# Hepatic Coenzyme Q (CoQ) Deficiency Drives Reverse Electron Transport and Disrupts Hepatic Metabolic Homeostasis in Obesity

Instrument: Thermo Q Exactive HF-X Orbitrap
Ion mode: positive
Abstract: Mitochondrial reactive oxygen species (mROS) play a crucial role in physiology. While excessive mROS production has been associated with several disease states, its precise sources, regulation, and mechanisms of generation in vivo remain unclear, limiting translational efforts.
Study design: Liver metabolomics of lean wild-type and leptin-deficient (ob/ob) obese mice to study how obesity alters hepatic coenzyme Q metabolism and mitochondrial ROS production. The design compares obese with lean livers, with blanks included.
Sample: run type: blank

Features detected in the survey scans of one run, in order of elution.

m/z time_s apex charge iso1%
161.165 1043 9.1e3 - -
121.102 1045 1.0e4 - -
272.186 1046 1.2e4 - -
172.133 1046 9.9e3 - -
232.061 1046 9.4e3 - -
401.174 1046 9.2e3 - -
118.066 1048 2.2e4 - -
112.051 1048 9.3e3 - -
131.118 1049 1.0e4 - -
166.052 1049 9.5e3 - -
148.096 1051 9.4e3 - -
302.206 1052 1.1e4 - -
230.050 1052 8.8e3 - -
332.114 1052 8.3e3 - -
137.071 1052 7.9e3 - -
200.997 1054 7.8e3 - -
298.968 1055 1.6e4 - -
122.970 1055 1.1e4 - -
158.081 1055 1.0e4 - -
136.076 1055 9.8e3 - -
169.122 1055 9.4e3 - -
318.975 1056 2.0e4 - -
182.118 1056 1.4e4 - -
84.045 1056 1.3e4 - -
257.960 1056 1.2e4 - -
213.153 1056 1.2e4 - -
98.061 1056 9.7e3 - -
286.968 1058 1.5e4 - -
208.181 1058 1.1e4 - -
316.082 1058 8.9e3 - -
124.076 1058 8.6e3 - -
253.141 1059 1.2e4 - -
112.076 1059 1.0e4 - -
304.248 1059 1.0e4 - -
153.101 1059 9.9e3 - -
114.114 1061 1.5e4 - -
256.264 1061 1.1e4 - -
135.102 1061 1.1e4 - -
186.113 1061 1.0e4 - -
318.959 1061 9.3e3 - -
228.196 1062 2.4e4 - -
394.956 1062 1.9e4 - -
114.114 1062 1.8e4 - -
121.029 1062 1.8e4 - -
287.222 1062 1.6e4 - -
251.047 1062 1.4e4 - -
190.957 1062 1.1e4 - -
241.156 1062 9.0e3 - -
199.170 1064 2.8e4 - -
239.128 1064 2.1e4 - -
126.092 1064 1.5e4 - -
211.097 1064 1.2e4 - -
272.941 1064 1.2e4 - -
172.133 1064 1.1e4 - -
244.191 1064 1.1e4 - -
212.165 1064 8.9e3 - -
276.196 1065 3.2e4 - -
353.266 1065 1.7e4 - -
233.175 1065 1.7e4 - -
101.060 1065 1.5e4 - -
111.117 1065 1.3e4 - -
242.175 1065 9.1e3 - -
222.079 1065 9.0e3 - -
112.051 1065 8.6e3 - -
317.978 1066 2.3e4 - -
240.918 1066 1.5e4 - -
138.092 1066 1.3e4 - -
223.116 1066 1.2e4 - -
275.095 1066 1.2e4 - -
110.097 1066 1.1e4 - -
275.258 1066 1.0e4 - -
259.191 1068 1.7e4 - -
449.337 1068 1.4e4 - -
188.958 1068 1.3e4 - -
245.045 1068 1.2e4 - -
302.103 1068 1.2e4 - -
250.178 1068 1.1e4 - -
294.228 1068 1.1e4 - -
315.253 1068 1.0e4 - -
300.885 1068 9.9e3 - -
255.157 1069 2.3e4 - -
165.102 1069 2.1e4 - -
360.324 1069 1.4e4 - -
156.102 1069 1.3e4 - -
360.147 1069 1.3e4 - -
266.173 1069 1.2e4 - -
429.240 1069 1.1e4 - -
349.075 1069 8.3e3 - -
416.373 1071 1.6e4 - -
198.185 1071 1.4e4 - -
184.133 1071 1.1e4 - -
237.010 1071 1.0e4 - -
262.192 1071 9.2e3 - -
316.188 1072 2.7e4 - -
315.087 1072 2.4e4 - -
134.097 1072 2.3e4 - -
336.129 1072 1.4e4 - -
155.154 1072 1.0e4 - -
110.072 1072 8.7e3 - -
156.138 1074 2.5e4 - -
